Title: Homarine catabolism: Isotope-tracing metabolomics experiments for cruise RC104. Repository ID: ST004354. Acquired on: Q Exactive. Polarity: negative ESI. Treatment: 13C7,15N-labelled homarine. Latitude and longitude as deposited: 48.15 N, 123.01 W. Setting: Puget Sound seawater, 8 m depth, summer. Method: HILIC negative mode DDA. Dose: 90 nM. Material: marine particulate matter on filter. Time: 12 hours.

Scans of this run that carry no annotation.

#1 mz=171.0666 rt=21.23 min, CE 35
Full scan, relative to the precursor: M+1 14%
mz,intensity
171.0667,100
148.9610,6
144.0558,40
130.0399,19
129.0448,8
127.1114,3
127.0752,6
117.0448,7
114.0868,3
106.0399,8
105.0446,26
91.0289,5
89.0133,27
81.0445,9
72.8942,3
69.9133,3
65.0133,42

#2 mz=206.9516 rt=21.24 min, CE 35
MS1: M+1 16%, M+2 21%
mz,intensity
206.9519,100
132.9833,7
74.9926,2

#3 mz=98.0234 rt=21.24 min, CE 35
mz,intensity
98.0235,100
80.0242,2
70.0285,4
68.0244,2
68.0132,2
66.0085,5
58.9358,2

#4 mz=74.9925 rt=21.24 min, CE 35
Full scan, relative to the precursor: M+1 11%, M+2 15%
mz,intensity
74.9926,100

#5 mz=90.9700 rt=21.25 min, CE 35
mz,intensity
90.9702,100
74.9896,11
67.8994,1
65.9572,1
65.0937,1
65.0917,1
65.0133,1
64.0182,2
50.0024,12

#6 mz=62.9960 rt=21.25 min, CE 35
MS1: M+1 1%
mz,intensity
62.9961,100
60.9919,1

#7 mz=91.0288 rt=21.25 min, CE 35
mz,intensity
91.0289,100
74.9895,16
65.0132,2
64.0181,4
64.0054,2
59.9661,2
50.0024,23

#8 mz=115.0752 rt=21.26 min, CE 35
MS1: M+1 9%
mz,intensity
115.0753,100
89.0133,8
74.9926,53
73.0396,28
71.0490,19
71.0125,5
59.0127,5

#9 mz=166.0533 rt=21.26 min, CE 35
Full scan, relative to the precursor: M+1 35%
mz,intensity
166.0536,100
139.0504,5
138.0188,2
136.0509,2
125.0346,3
124.0506,11
123.0664,3
123.0553,4
109.0395,4
108.0554,3
107.0240,2
106.0399,2
97.0393,11
90.0084,3
83.0237,4
82.0398,8
81.0446,6
80.9640,4
79.9561,48
74.9926,4
67.0290,3
65.9973,2
65.0134,5
58.0286,3

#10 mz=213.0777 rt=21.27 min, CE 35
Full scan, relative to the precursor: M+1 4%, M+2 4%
mz,intensity
213.0780,100
157.0154,2
156.0115,1
149.1155,11
148.1121,1
147.0998,8
146.0967,1
142.0041,5
141.0006,4
137.0464,2
136.0428,3
134.0272,1
93.0527,4
92.0493,3
66.9648,1
65.9684,2
64.9690,20
63.9612,11

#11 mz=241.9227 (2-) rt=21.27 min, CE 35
mz,intensity
475.1730,10
379.1796,11
347.7824,8
330.9362,17
330.9147,15
271.4845,9
255.4124,8
251.6099,8
250.9396,17
241.9229,75
229.4447,12
229.4331,34
228.9446,30
228.9330,100
224.9592,8
217.8778,45
216.4434,23
215.9437,37
203.9157,9
202.9537,18
175.9738,9
158.7581,9
84.6628,8
75.9934,12
74.9926,77
74.6594,8
73.0472,8
72.9857,8

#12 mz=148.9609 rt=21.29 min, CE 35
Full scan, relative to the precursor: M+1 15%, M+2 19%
mz,intensity
148.9609,100
122.0348,1
106.0398,5
90.9701,2
74.9926,59
65.9973,2
65.0132,1

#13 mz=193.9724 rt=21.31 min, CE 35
mz,intensity
193.9725,100
167.0353,2
123.9498,2
109.0396,2
104.0547,2
104.0140,2
87.9388,2
73.0073,2
61.9871,4

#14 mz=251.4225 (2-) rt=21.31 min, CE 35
mz,intensity
277.9435,46
276.9420,96
269.9657,21
268.9643,83
251.4218,27
238.9310,59
238.4323,73
238.4043,29
237.9319,40
232.9539,35
229.4270,33
225.9410,85
225.4537,23
225.4427,100
225.4320,19
224.9535,23
224.9426,84
224.9307,19
224.0937,22
216.9363,67
216.4375,77
215.9375,29
214.9264,20
203.9455,20
203.4471,26
202.9473,20
123.6994,19
74.9925,29

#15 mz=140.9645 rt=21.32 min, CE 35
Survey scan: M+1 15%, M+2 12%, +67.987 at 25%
mz,intensity
99.0552,2
74.9926,100
63.9612,5

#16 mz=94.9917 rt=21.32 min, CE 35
mz,intensity
94.9918,58
76.9688,100
68.0130,3

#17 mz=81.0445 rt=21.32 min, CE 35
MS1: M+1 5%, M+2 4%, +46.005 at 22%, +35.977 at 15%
mz,intensity
81.0446,100
78.9578,1
73.0100,1
72.9493,1
72.9333,1
72.9278,1
72.9253,1
65.0133,19
64.0181,5
51.9817,1

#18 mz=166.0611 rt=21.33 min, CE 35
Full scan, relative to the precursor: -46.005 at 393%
mz,intensity
150.0081,4
139.0507,7
138.0665,6
136.0516,5
132.9836,4
125.0348,11
124.0505,29
123.0663,5
123.0554,7
122.0312,4
109.0397,10
97.0395,24
83.0239,5
82.0398,14
81.0446,12
80.9640,9
79.9561,100
74.9926,11
67.0290,7
66.9613,3
65.0133,7
58.0286,5
51.8933,3

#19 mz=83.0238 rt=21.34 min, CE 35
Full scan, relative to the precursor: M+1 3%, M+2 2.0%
mz,intensity
83.0239,100
68.0004,1
65.9974,1
65.0133,2

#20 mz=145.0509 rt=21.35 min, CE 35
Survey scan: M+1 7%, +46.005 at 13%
mz,intensity
145.0510,45
118.0399,100
104.0240,3
103.0290,3
91.0290,5
77.0132,12
65.9974,3
65.0132,5
64.0181,3
55.0042,2

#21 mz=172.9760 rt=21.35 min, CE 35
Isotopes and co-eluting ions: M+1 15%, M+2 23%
mz,intensity
172.9760,94
154.9588,23
154.9469,6
146.0715,5
146.0348,11
133.9840,4
132.9832,100
132.0555,12
131.0353,3
130.0400,3
119.0239,7
106.0398,5
105.0444,3
91.0290,6
90.9701,13
81.0444,2
74.9925,51
67.0289,3
65.0132,10

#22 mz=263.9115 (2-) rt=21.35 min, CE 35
mz,intensity
342.3459,10
281.9217,10
272.9172,29
272.4189,17
263.9121,46
259.9272,65
259.4277,43
251.4223,37
250.9229,99
250.9106,41
250.4121,19
246.9378,13
246.4376,11
238.4329,38
237.9325,85
237.9205,36
228.9270,24
225.4426,37
224.9536,18
224.9426,100
216.4372,24
215.9367,55
203.4480,14
202.9476,35
90.6828,10
76.9902,16
74.9926,19
73.1559,12

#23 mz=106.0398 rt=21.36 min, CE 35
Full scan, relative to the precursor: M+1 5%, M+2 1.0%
mz,intensity
106.0398,100
79.0290,1
65.9973,1
65.0133,14
64.0180,10

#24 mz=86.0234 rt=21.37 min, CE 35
mz,intensity
86.0235,100
75.9715,4
69.7479,4
63.7921,3
62.1397,3

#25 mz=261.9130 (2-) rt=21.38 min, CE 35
mz,intensity
429.8850,8
429.3549,6
428.8848,19
294.4762,6
271.4192,16
270.9184,41
270.9041,8
261.9128,84
258.4292,47
257.9289,100
249.4228,9
248.9232,31
244.9388,18
237.9325,10
235.9334,36
231.9488,12
226.9004,7
224.9425,15
222.9436,10
215.9366,7
202.9476,8
194.6362,6
137.2154,5
134.7182,5
74.9925,25
69.9081,6
65.0015,6
60.9918,11

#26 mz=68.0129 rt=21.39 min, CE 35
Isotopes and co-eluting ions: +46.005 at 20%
mz,intensity
68.0129,100
65.9973,3
50.0024,34

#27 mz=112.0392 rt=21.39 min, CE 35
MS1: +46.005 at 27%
mz,intensity
112.0394,100
82.0393,18
76.0475,20
70.0286,43
67.0289,19

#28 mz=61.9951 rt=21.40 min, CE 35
mz,intensity
61.9952,51
61.9872,100
60.9919,1

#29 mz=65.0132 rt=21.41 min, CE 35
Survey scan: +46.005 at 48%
mz,intensity
65.0133,100
64.0055,2

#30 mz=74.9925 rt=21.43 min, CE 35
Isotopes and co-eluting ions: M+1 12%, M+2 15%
mz,intensity
74.9926,100
